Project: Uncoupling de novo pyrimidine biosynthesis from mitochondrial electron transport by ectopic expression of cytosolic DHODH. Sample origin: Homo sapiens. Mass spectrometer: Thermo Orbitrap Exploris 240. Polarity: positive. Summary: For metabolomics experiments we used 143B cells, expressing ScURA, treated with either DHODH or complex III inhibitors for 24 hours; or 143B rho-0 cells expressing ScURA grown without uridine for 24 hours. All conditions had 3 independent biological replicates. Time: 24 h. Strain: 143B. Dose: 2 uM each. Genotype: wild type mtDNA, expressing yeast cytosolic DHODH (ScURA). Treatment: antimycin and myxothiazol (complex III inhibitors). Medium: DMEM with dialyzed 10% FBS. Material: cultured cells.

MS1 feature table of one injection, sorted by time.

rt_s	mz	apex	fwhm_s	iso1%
659	362.876	7.8e4	23	-
660	842.119	7.5e4	8	-
661	340.894	1.6e5	25	-
661	842.203	7.8e4	6	-
661	739.637	7.6e4	17	-
662	739.762	1.4e5	6	-
663	777.342	7.3e4	19	-
663	739.448	6.9e4	7	-
663	739.699	6.8e4	11	-
664	897.301	7.2e4	24	-
664	776.956	6.7e4	8	-
665	318.912	1.2e5	24	-
665	777.187	9.2e4	10	-
665	264.899	6.7e4	18	-
665	410.041	1.2e5	193	-
666	246.181	9.9e5	16	13
666	242.917	1.8e5	25	-
666	842.035	1.3e5	8	-
666	216.632	1.2e5	13	-
666	857.371	7.1e4	17	-
666	440.863	6.8e4	16	-
666	276.931	6.8e4	29	-
667	97.991	2.0e5	281	-
667	418.881	1.9e5	19	-
667	594.846	7.8e4	9	-
668	777.862	1.4e5	8	-
668	217.107	9.4e4	320	-
669	194.085	1.1e6	12	-
669	157.170	1.6e5	38	-
669	777.032	9.2e4	10	-
669	820.385	7.3e4	13	-
670	255.098	4.8e5	17	12
670	137.074	2.5e5	10	-
671	137.066	9.2e4	22	-
671	387.961	7.3e4	30	-
671	710.222	6.6e4	6	-
672	367.135	2.3e5	9	17
672	157.074	9.6e4	75	-
672	520.023	8.8e4	8	-
672	777.110	8.2e4	7	-
673	344.059	7.3e5	8	-
673	304.066	1.2e5	8	-
673	542.005	1.1e5	8	-
673	842.118	9.4e4	9	-
673	366.041	9.3e4	9	-
673	789.012	7.0e4	10	-
673	360.033	6.7e4	7	-
674	842.203	7.6e4	7	-
675	468.183	1.3e5	6	-
675	212.089	9.4e4	49	-
675	666.130	7.5e4	7	-
675	158.081	7.3e4	110	-
675	788.745	7.0e4	23	126
676	188.176	4.2e5	37	-
676	147.115	1.3e5	18	-
678	788.878	1.3e5	9	-
678	779.793	1.2e5	4	-
678	212.089	9.7e4	22	-
678	147.108	7.3e4	10	-
678	833.281	8.7e4	8	-
678	833.352	8.0e4	19	-
679	345.059	9.6e5	17	9
679	110.071	5.7e5	80	-
679	191.077	2.5e5	16	-
679	169.095	2.0e5	14	-
679	367.165	1.5e5	13	-
679	158.165	9.8e4	29	-
679	389.023	9.1e4	17	-
679	191.103	7.7e4	15	-
680	146.165	6.2e5	12	8
680	340.190	1.3e5	9	-
680	148.110	9.4e4	14	-
680	465.018	8.8e4	19	-
680	667.130	7.9e4	12	-
680	777.187	7.7e4	9	-
680	99.092	7.4e4	16	-
681	367.041	3.3e5	18	-
681	323.077	3.0e5	13	-
681	645.147	1.4e5	13	-
681	129.102	9.7e4	15	-
681	491.165	9.1e4	10	-
681	345.047	8.5e4	15	-
681	521.011	7.9e4	17	-
682	84.081	6.5e5	17	6
682	499.041	5.6e5	19	12
682	543.005	2.3e5	20	-
682	714.643	1.7e5	7	-
682	469.182	1.7e5	11	-
682	361.024	1.3e5	15	-
682	257.153	9.8e4	29	-
682	226.086	9.3e4	16	-
683	521.023	5.1e5	19	10
683	102.091	1.3e5	19	-
683	367.029	7.1e4	21	-
684	355.155	1.5e5	12	-
684	714.978	9.3e4	10	-
684	718.971	7.5e4	20	-
685	213.095	7.3e4	27	-
686	696.988	1.2e5	22	-
687	675.005	1.1e5	20	-
692	739.763	7.3e4	10	-
692	779.793	6.6e4	14	-
693	275.913	8.6e4	58	-
693	841.618	6.9e4	13	-
694	833.065	9.4e4	10	-
694	897.147	8.2e4	8	-
697	841.701	1.1e5	15	79
697	212.090	9.0e4	17	-
697	212.102	7.4e4	18	-
698	128.071	3.2e5	4	-
698	108.056	2.6e5	4	-
698	111.055	2.1e5	4	-
698	97.040	1.3e5	4	-
699	175.112	9.8e4	15	-
700	175.114	2.7e5	7	-
700	213.095	7.0e4	25	-
701	777.110	6.7e4	19	-
702	112.087	1.3e5	23	-
702	219.083	6.8e4	16	-
703	777.929	9.5e4	5	-
703	897.223	8.8e4	6	-
703	549.029	8.4e4	17	-
703	833.280	7.0e4	14	-
703	777.663	6.9e4	4	-
703	833.424	6.6e4	7	-
704	252.163	2.7e5	14	34
704	130.098	1.8e5	17	-
704	724.994	1.0e5	10	-
704	703.011	1.0e5	13	-
705	176.116	6.8e5	14	6
705	158.092	2.7e5	14	-
705	386.207	2.1e5	12	-
705	116.071	2.0e5	18	-
705	527.047	1.2e5	17	-
705	127.098	1.2e5	19	-
705	571.011	9.0e4	15	-
705	219.109	7.8e4	13	-
706	197.101	3.1e5	15	-
706	373.065	2.5e5	15	-
706	157.108	9.2e4	15	-
707	395.047	1.1e5	18	-
707	351.083	7.0e4	13	-
707	788.944	6.8e4	9	-
707	174.087	8.4e4	11	-
707	788.745	7.9e4	12	-
708	715.061	7.4e4	12	-
709	841.618	7.6e4	18	-
710	777.662	1.4e5	5	-
711	70.065	8.1e4	23	-
716	841.785	1.1e5	7	-
717	714.560	9.5e4	8	-
717	833.138	9.3e4	4	-
719	212.090	7.7e4	5	-
722	416.873	1.0e5	156	-
722	833.209	9.2e4	32	-
725	213.095	7.4e4	12	-
726	212.099	1.5e5	5	-
727	833.280	1.3e5	7	-
729	574.827	8.6e4	136	-
733	212.090	6.7e4	9	-
734	273.955	9.6e4	159	-
737	212.089	8.9e4	20	-
741	212.089	7.3e4	41	-
745	220.133	1.2e5	363	-
745	113.107	8.5e4	199	-
745	273.918	7.8e4	158	-
745	388.254	7.4e4	372	-
749	394.892	6.8e4	137	-
750	833.208	1.0e5	19	-
750	833.065	7.6e4	22	-
751	255.945	2.2e5	160	-
751	213.095	8.4e4	52	-
752	431.909	1.1e5	141	-
753	409.853	7.8e4	137	-
754	390.882	1.1e5	134	-
755	841.618	7.8e4	6	-
758	552.845	1.3e5	126	-
758	390.891	7.1e4	119	-
761	411.918	7.8e4	126	-
762	212.090	7.7e4	9	-
763	742.810	7.0e4	95	-
765	354.940	1.3e5	144	-
765	588.827	1.1e5	129	-
772	880.827	8.1e4	85	-
773	428.276	8.8e4	218	-
773	212.101	7.6e4	38	-
774	212.090	7.2e4	7	-
775	284.197	5.6e5	297	18
777	415.931	6.7e4	144	-
778	374.906	1.7e5	137	-
780	158.961	1.3e5	143	-
784	212.088	8.3e4	26	-
786	841.785	7.9e4	6	-
787	155.154	1.1e5	329	-
788	528.899	1.1e6	132	-
788	352.941	9.8e4	6	-
788	584.819	7.2e4	114	-
789	704.864	3.2e5	95	-
789	212.090	8.1e4	14	-
789	408.855	7.7e4	150	-
790	213.095	8.0e4	60	-
796	566.846	1.6e5	125	-
796	222.029	7.7e4	127	-
797	550.881	1.1e6	139	-
797	414.863	8.2e4	124	-
797	552.858	1.1e5	106	-
798	841.869	8.6e4	14	-
799	104.071	1.1e6	38	-
799	257.978	2.9e5	163	-
800	283.175	8.6e4	375	-
800	176.967	6.9e4	75	-
801	392.915	1.6e5	144	-
802	397.993	9.2e4	124	-
805	178.975	1.0e5	130	-
806	726.847	3.4e5	101	-
806	239.967	1.6e5	142	-
807	280.994	3.1e5	165	-
807	572.851	1.4e5	137	-
808	139.123	1.5e5	146	-
809	550.869	2.3e5	130	-
809	353.939	1.4e5	133	-
809	212.089	8.0e4	33	-
810	315.942	1.0e5	158	-
810	176.966	6.9e4	26	-
811	376.893	8.7e4	109	-
812	148.097	1.1e5	375	-
813	259.966	1.1e5	136	-
813	393.920	9.3e4	109	-
816	212.101	1.2e5	32	-
817	212.090	8.1e4	18	-
817	296.971	7.2e4	155	-
818	193.998	9.7e5	154	-
818	176.967	6.9e4	22	-
821	235.966	2.0e5	139	-
822	177.975	8.9e4	135	-
823	75.100	1.9e5	138	-
826	123.040	1.6e5	248	-
827	212.088	7.3e4	22	-
829	574.839	8.5e4	69	-
831	115.123	1.2e5	135	-
834	340.268	9.3e4	226	-
834	841.785	8.9e4	8	-
834	841.868	8.1e4	23	-
834	212.102	7.5e4	22	-
834	214.927	7.4e4	137	-
834	176.967	7.3e4	8	-
834	430.837	6.9e4	147	-
835	396.887	2.1e5	138	-
835	412.864	1.0e5	136	-
835	212.090	8.1e4	21	-
836	398.875	1.0e5	73	-
837	339.264	3.9e5	254	-
840	236.909	9.1e4	36	-
840	412.873	7.6e4	85	-
841	239.139	1.0e6	56	-
841	748.829	2.4e5	103	-
841	594.832	8.3e4	44	-
842	438.855	7.4e4	33	-
842	279.960	7.0e4	63	-
843	420.857	9.3e4	32	-
843	302.976	1.2e5	161	-
843	277.927	1.0e5	147	-
843	610.809	7.8e4	58	-
844	572.863	7.1e5	68	-
844	257.948	7.3e4	56	-
844	434.846	6.7e4	29	-
845	418.869	8.0e4	31	-
846	594.845	4.9e5	17	-
846	770.811	1.6e5	24	-
846	792.793	1.2e5	9	-
847	178.107	1.5e5	307	-
847	814.775	8.9e4	7	-
848	418.881	1.1e6	10	-
848	616.828	3.6e5	8	-
848	340.894	1.7e5	5	-
848	362.876	1.3e5	6	-
848	164.930	1.1e5	7	-
848	202.925	7.5e4	17	-
848	836.756	7.3e4	6	-
849	440.863	8.4e5	7	-
849	638.810	3.1e5	7	-
849	660.792	2.6e5	6	-
849	858.738	7.4e4	4	-
849	502.825	7.1e4	6	-
850	462.845	7.5e5	6	-
850	484.827	3.4e5	6	-
850	682.774	2.3e5	5	-
850	546.828	2.1e5	6	-
850	322.890	9.7e4	7	-
850	766.756	9.1e4	5	-
850	384.858	6.9e4	6	-
851	286.881	9.3e5	23	-
851	348.882	2.9e5	8	-
851	568.809	1.9e5	5	-
851	432.864	1.5e5	35	-
851	590.791	1.3e5	5	-
851	630.810	1.2e5	6	-
851	410.882	9.0e4	7	-
851	736.774	8.8e4	5	-
851	652.793	8.1e4	5	-
851	506.809	7.3e4	5	-
852	326.874	5.6e5	36	-
852	392.845	3.4e5	8	-
852	370.863	3.3e5	7	-
852	476.828	1.3e5	8	-
852	578.847	1.2e5	8	-
852	102.128	9.7e4	249	-
853	538.828	2.3e5	8	-
853	706.793	1.3e5	7	-
853	644.793	1.3e5	7	-
853	432.838	1.2e5	7	-
853	666.775	1.2e5	7	-
853	600.829	9.8e4	6	-
853	790.775	9.4e4	6	-
853	662.829	7.6e4	6	-
853	852.776	6.7e4	5	-
857	261.121	1.0e5	12	-
858	111.092	6.7e4	82	-
859	158.165	3.2e5	21	-
859	316.188	2.7e5	30	-
860	282.910	1.4e5	7	-
860	240.144	1.3e5	19	-
860	234.932	1.2e5	6	-
860	74.097	9.1e4	7	-
860	296.051	7.7e4	7	-
860	186.944	6.7e4	7	-
861	684.811	1.7e5	11	-
861	63.427	1.5e5	4	-
861	201.073	1.5e5	7	-
861	186.912	7.2e4	17	-
862	95.219	8.0e4	5	-
862	235.080	7.4e4	9	-
863	274.900	6.6e5	5	-
863	454.845	2.4e5	21	-
863	75.201	1.5e5	5	-
863	234.902	1.3e5	8	-
863	268.893	1.1e5	13	-
863	764.793	9.3e4	7	-
864	245.099	1.5e5	13	-
864	622.810	1.5e5	10	-
864	171.063	1.1e5	7	-
865	173.078	4.0e5	28	-
865	168.951	3.1e5	6	-
865	516.846	2.3e5	13	-
865	163.133	1.4e5	6	-
865	234.898	1.2e5	7	-
865	73.197	1.1e5	5	-
865	111.712	1.0e5	4	-
866	274.936	5.2e5	20	-
866	212.033	3.8e5	12	-
866	168.941	3.7e5	7	-
866	340.868	3.6e5	8	-
866	60.985	3.4e5	6	-
866	381.904	2.8e5	17	-
866	382.905	1.6e5	6	-
866	202.922	1.5e5	12	-
866	169.980	1.2e5	6	-
867	226.926	4.6e5	17	-
867	540.349	2.0e5	16	-
867	332.869	2.0e5	20	-
867	582.840	1.9e5	20	-
867	256.175	1.8e5	8	-
867	67.874	7.7e4	6	-
868	875.776	6.6e5	17	-
868	526.832	4.9e5	18	-
868	519.825	3.3e5	9	-
868	292.876	3.1e5	14	-
868	442.875	2.8e5	18	-
868	274.894	2.2e5	17	-
868	857.740	2.1e5	7	-
868	142.967	2.0e5	23	-
868	886.798	1.9e5	18	-
868	560.810	1.8e5	8	-
868	68.727	1.7e5	8	-
868	82.090	1.6e5	7	-
868	111.712	1.6e5	11	-
868	464.872	1.5e5	20	-
868	298.923	1.3e5	8	-
869	826.740	1.0e6	14	-
869	274.900	9.2e5	14	-
869	274.918	8.6e5	19	-
869	212.936	8.0e5	20	-
869	781.305	6.1e5	15	-
869	817.722	5.4e5	11	-
869	317.916	4.7e5	18	-
869	504.849	4.5e5	13	-
869	689.775	4.1e5	12	-
869	380.859	3.9e5	14	-
869	708.814	3.6e5	15	-
869	740.816	2.7e5	14	-
869	783.779	2.7e5	14	-
869	62.981	2.4e5	9	-
869	845.778	2.2e5	12	-
869	741.287	1.8e5	7	-
869	203.223	1.8e5	25	-
869	122.058	1.2e5	12	-
869	209.972	9.2e4	6	-
870	687.802	1.1e6	15	-
870	464.857	1.1e6	18	-
870	234.910	1.1e6	21	-
